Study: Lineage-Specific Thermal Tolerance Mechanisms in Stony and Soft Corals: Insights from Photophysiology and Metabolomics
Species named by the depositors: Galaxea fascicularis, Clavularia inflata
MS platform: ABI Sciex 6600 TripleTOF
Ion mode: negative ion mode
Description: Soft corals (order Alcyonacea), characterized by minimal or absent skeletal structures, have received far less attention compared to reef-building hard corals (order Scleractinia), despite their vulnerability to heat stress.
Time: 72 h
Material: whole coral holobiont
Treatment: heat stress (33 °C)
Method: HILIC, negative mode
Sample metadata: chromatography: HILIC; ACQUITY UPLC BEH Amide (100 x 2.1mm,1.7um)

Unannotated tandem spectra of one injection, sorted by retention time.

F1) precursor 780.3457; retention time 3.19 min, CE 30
- Tall (50-100%): 535.230 / 706.310
- Medium (10-50%): 217.005 / 299.002 / 377.236 / 548.305 / 648.312 / 677.249
- Short (0-10%): 535.256 / 661.239 / 690.310 / 706.263

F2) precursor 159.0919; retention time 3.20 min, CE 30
- Tall (50-100%): 59.015 / 97.029 / 123.904
- Medium (10-50%): 129.058

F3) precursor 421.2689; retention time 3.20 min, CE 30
- Tall (50-100%): 377.240 / 421.267

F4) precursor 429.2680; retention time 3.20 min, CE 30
- Tall (50-100%): 385.244 / 399.255
- Medium (10-50%): 130.086 / 229.152 / 341.262 / 355.262
- Short (0-10%): 116.073 / 129.100 / 256.203 / 280.165 / 411.252 / 411.274

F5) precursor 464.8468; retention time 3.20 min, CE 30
- Tall (50-100%): 399.263 / 403.251 / 429.260
- Medium (10-50%): 78.961 / 140.011 / 355.270 / 385.233 / 385.253 / 399.232 / 404.246 / 404.274 / 411.258 / 429.279
- Short (0-10%): 196.031

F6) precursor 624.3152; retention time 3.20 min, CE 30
- Tall (50-100%): 564.299
- Medium (10-50%): 143.069 / 466.322
- Short (0-10%): 141.014 / 178.938 / 237.978 / 395.250 / 466.398 / 477.249 / 477.267 / 548.323 / 549.329 / 550.333 / 564.378 / 588.280 / 606.323

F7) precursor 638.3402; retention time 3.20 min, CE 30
- Tall (50-100%): 519.238
- Medium (10-50%): 156.991 / 236.949 / 466.317 / 466.333 / 493.221 / 507.246 / 564.303 / 564.338 / 594.275
- Short (0-10%): 59.015 / 61.990 / 157.007 / 157.117 / 178.944 / 208.956 / 344.228 / 578.259 / 578.279

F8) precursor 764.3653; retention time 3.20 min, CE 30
- Tall (50-100%): 690.332
- Medium (10-50%): 283.023 / 630.337
- Short (0-10%): 201.022 / 377.235 / 459.244 / 466.339 / 519.239 / 519.266 / 548.317 / 630.303

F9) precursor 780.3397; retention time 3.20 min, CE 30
- Tall (50-100%): 706.309
- Medium (10-50%): 217.000 / 535.233 / 677.221
- Short (0-10%): 677.248

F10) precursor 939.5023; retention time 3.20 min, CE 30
- Tall (50-100%): 881.468 / 921.501
- Medium (10-50%): 881.433 / 903.480 / 939.503
- Short (0-10%): 615.308 / 641.307 / 667.323 / 667.359 / 707.364 / 863.448 / 863.481 / 921.557

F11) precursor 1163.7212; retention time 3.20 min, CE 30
- Tall (50-100%): 1043.690 / 1103.703
- Medium (10-50%): 201.022 / 548.322 / 682.395 / 939.499 / 1103.749
- Short (0-10%): 503.250 / 622.353 / 881.450 / 898.590 / 921.505 / 921.528 / 984.594 / 1043.615 / 1043.779 / 1103.662

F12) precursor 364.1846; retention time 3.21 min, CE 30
- Tall (50-100%): 116.072 / 242.186
- Medium (10-50%): 130.090 / 164.074 / 186.126 / 216.141 / 328.185 / 328.200

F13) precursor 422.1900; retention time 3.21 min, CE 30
- Tall (50-100%): 392.187 / 422.186
- Medium (10-50%): 146.064 / 196.039 / 230.150 / 235.116 / 299.175 / 342.177 / 342.185 / 378.248 / 386.238
- Short (0-10%): 104.036 / 164.073 / 173.091 / 392.166

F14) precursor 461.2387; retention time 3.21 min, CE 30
- Tall (50-100%): 431.229
- Medium (10-50%): 130.085 / 255.232 / 373.230 / 417.219 / 461.237
- Short (0-10%): 59.016 / 115.085 / 147.057 / 148.046 / 187.112 / 205.060 / 417.202 / 423.188 / 425.152 / 425.228 / 443.235 / 452.319

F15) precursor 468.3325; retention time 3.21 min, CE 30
- Tall (50-100%): 468.334
- Short (0-10%): 78.960 / 140.012 / 196.030 / 214.047 / 253.213 / 407.280 / 464.304 / 464.323 / 464.333

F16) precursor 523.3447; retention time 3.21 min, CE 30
- Tall (50-100%): 466.331
- Medium (10-50%): 468.315 / 468.348 / 485.304
- Short (0-10%): 42.001 / 466.306

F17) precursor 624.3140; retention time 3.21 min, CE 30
- Tall (50-100%): 564.301
- Medium (10-50%): 466.326
- Short (0-10%): 143.070 / 237.982 / 395.265 / 550.310

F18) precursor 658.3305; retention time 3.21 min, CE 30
- Tall (50-100%): 548.312
- Medium (10-50%): 176.980 / 566.275 / 584.310
- Short (0-10%): 59.015 / 61.988 / 124.014 / 224.068 / 297.217 / 341.194 / 466.327 / 564.300 / 566.265

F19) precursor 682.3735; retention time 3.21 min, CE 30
- Tall (50-100%): 201.024
- Medium (10-50%): 548.312

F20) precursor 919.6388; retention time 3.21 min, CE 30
- Tall (50-100%): 438.295
- Short (0-10%): 452.284 / 466.329

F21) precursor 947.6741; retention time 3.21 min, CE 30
- Tall (50-100%): 466.328
- Medium (10-50%): 947.679

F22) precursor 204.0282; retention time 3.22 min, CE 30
- Tall (50-100%): 59.015 / 61.987
- Medium (10-50%): 61.016

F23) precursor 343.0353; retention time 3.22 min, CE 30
- Tall (50-100%): 201.024
- Medium (10-50%): 59.015 / 157.034

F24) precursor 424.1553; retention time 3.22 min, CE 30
- Tall (50-100%): 227.192 / 282.034
- Medium (10-50%): 138.057 / 140.008 / 189.070 / 222.026 / 260.068 / 394.203

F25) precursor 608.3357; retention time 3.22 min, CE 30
- Tall (50-100%): 548.318

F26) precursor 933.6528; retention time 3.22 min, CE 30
- Tall (50-100%): 466.321 / 466.340
- Medium (10-50%): 452.273 / 548.310 / 933.657
- Short (0-10%): 452.297 / 464.329 / 465.329 / 467.344

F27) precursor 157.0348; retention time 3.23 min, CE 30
- Tall (50-100%): 59.014

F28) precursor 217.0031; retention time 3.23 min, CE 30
- Tall (50-100%): 59.014
- Medium (10-50%): 156.982
- Short (0-10%): 112.992

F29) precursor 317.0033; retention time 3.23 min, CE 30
- Tall (50-100%): 159.014
- Medium (10-50%): 59.016 / 115.027 / 116.929 / 216.992 / 217.006
- Short (0-10%): 61.989 / 114.985 / 175.006

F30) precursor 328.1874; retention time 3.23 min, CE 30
- Tall (50-100%): 61.991 / 120.041 / 242.195
- Medium (10-50%): 116.067 / 164.010

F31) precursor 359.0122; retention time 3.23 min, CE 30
- Tall (50-100%): 217.002
- Medium (10-50%): 59.014 / 173.013 / 201.025
- Short (0-10%): 157.037 / 341.007

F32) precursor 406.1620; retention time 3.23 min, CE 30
- Tall (50-100%): 75.010 / 138.054 / 187.097 / 376.160

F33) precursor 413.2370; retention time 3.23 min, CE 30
- Tall (50-100%): 130.086 / 413.237
- Medium (10-50%): 61.985 / 129.059

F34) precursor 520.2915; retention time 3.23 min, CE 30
- Tall (50-100%): 438.293 / 484.304 / 520.287
- Medium (10-50%): 222.006 / 413.223 / 438.339 / 457.266
- Short (0-10%): 78.958 / 162.974 / 413.245

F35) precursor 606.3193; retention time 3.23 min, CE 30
- Tall (50-100%): 546.300
- Short (0-10%): 222.000 / 289.179

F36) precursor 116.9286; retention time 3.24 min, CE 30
- Tall (50-100%): 99.926

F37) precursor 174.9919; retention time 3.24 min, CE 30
- Tall (50-100%): 59.014
- Medium (10-50%): 68.996

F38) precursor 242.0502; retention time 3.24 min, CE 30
- Tall (50-100%): 61.989

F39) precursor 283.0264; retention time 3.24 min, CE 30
- Tall (50-100%): 59.015
- Medium (10-50%): 157.034 / 182.074 / 201.026 / 248.988
- Short (0-10%): 138.058

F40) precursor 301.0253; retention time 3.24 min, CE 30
- Tall (50-100%): 159.016
- Medium (10-50%): 59.015 / 141.007 / 201.025
- Short (0-10%): 61.988 / 75.007 / 115.023 / 125.066 / 241.013

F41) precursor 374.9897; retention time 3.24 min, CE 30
- Tall (50-100%): 217.002
- Medium (10-50%): 59.014 / 173.010
- Short (0-10%): 156.981

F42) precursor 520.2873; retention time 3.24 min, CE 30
- Tall (50-100%): 438.293 / 520.285
- Medium (10-50%): 221.999 / 484.312
- Short (0-10%): 78.960 / 413.255 / 438.266 / 457.271

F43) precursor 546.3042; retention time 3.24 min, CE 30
- Tall (50-100%): 464.309
- Medium (10-50%): 472.242 / 502.252

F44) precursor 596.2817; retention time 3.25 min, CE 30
- Tall (50-100%): 536.268
- Medium (10-50%): 237.984
- Short (0-10%): 238.005 / 474.891 / 522.402 / 596.282

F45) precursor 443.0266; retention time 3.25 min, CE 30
- Tall (50-100%): 301.025 / 399.260
- Medium (10-50%): 59.013 / 61.994 / 159.014 / 159.028 / 201.029 / 216.997 / 356.969 / 356.986
- Short (0-10%): 130.086 / 217.004

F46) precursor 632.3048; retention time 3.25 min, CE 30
- Tall (50-100%): 315.196 / 569.371
- Medium (10-50%): 122.985 / 224.071 / 538.307
- Short (0-10%): 169.081

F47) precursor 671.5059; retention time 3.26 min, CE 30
- Tall (50-100%): 671.515
- Short (0-10%): 124.017 / 217.005

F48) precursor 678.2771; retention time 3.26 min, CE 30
- Tall (50-100%): 678.272
- Medium (10-50%): 536.258 / 618.275
- Short (0-10%): 108.077 / 108.869 / 108.991 / 109.850 / 110.030 / 110.040 / 110.980 / 111.876 / 377.236 / 379.997 / 520.267 / 535.233 / 536.288 / 618.205 / 618.249 / 642.267 / 676.113

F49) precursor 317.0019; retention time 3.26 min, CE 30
- Tall (50-100%): 159.016 / 216.999
- Medium (10-50%): 59.015 / 116.927 / 132.979 / 141.003 / 173.011 / 174.990 / 201.021 / 254.910 / 256.985
- Short (0-10%): 61.990 / 115.029 / 116.948 / 156.980 / 194.908 / 273.080 / 298.873 / 298.995

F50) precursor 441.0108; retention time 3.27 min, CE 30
- Tall (50-100%): 438.298
- Medium (10-50%): 217.002
- Short (0-10%): 80.963 / 140.009 / 142.016 / 201.022 / 359.015 / 377.241 / 380.237 / 397.240

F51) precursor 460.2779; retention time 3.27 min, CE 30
- Tall (50-100%): 316.991 / 318.004
- Medium (10-50%): 196.038

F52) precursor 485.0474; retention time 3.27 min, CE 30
- Tall (50-100%): 201.026
- Medium (10-50%): 343.041
- Short (0-10%): 343.021

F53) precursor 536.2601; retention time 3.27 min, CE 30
- Tall (50-100%): 237.974 / 438.316 / 536.264
- Medium (10-50%): 178.936 / 178.947 / 438.276 / 438.302

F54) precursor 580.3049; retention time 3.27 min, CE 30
- Tall (50-100%): 520.286

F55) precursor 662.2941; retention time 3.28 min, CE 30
- Tall (50-100%): 662.290
- Medium (10-50%): 520.298 / 588.328 / 602.263
- Short (0-10%): 61.990 / 242.074 / 438.304 / 520.260 / 520.282 / 602.288 / 644.294

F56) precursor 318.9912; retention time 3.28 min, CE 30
- Tall (50-100%): 176.968
- Medium (10-50%): 59.014 / 143.000 / 158.960 / 161.012 / 216.947 / 216.960 / 217.002 / 258.964

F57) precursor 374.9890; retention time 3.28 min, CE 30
- Tall (50-100%): 217.001
- Medium (10-50%): 59.015 / 173.014
- Short (0-10%): 314.992

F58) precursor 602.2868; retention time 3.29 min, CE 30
- Tall (50-100%): 520.301 / 584.747
- Medium (10-50%): 217.008 / 520.261

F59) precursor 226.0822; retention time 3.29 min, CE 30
- Tall (50-100%): 66.040

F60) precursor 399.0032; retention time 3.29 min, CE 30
- Tall (50-100%): 59.016 / 159.012 / 298.991 / 316.998 / 338.939 / 355.262
- Medium (10-50%): 115.083 / 130.093 / 198.991 / 212.934 / 256.200 / 272.962
- Short (0-10%): 61.988 / 130.083

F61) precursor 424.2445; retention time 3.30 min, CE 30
- Tall (50-100%): 227.201

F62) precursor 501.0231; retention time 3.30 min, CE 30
- Tall (50-100%): 217.002 / 359.014
- Medium (10-50%): 201.018 / 201.028 / 438.290 / 471.293
- Short (0-10%): 59.015 / 182.030 / 456.929

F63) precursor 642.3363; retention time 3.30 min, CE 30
- Tall (50-100%): 568.290 / 568.310
- Medium (10-50%): 499.931 / 545.899 / 580.819 / 580.970
- Short (0-10%): 582.237 / 624.778
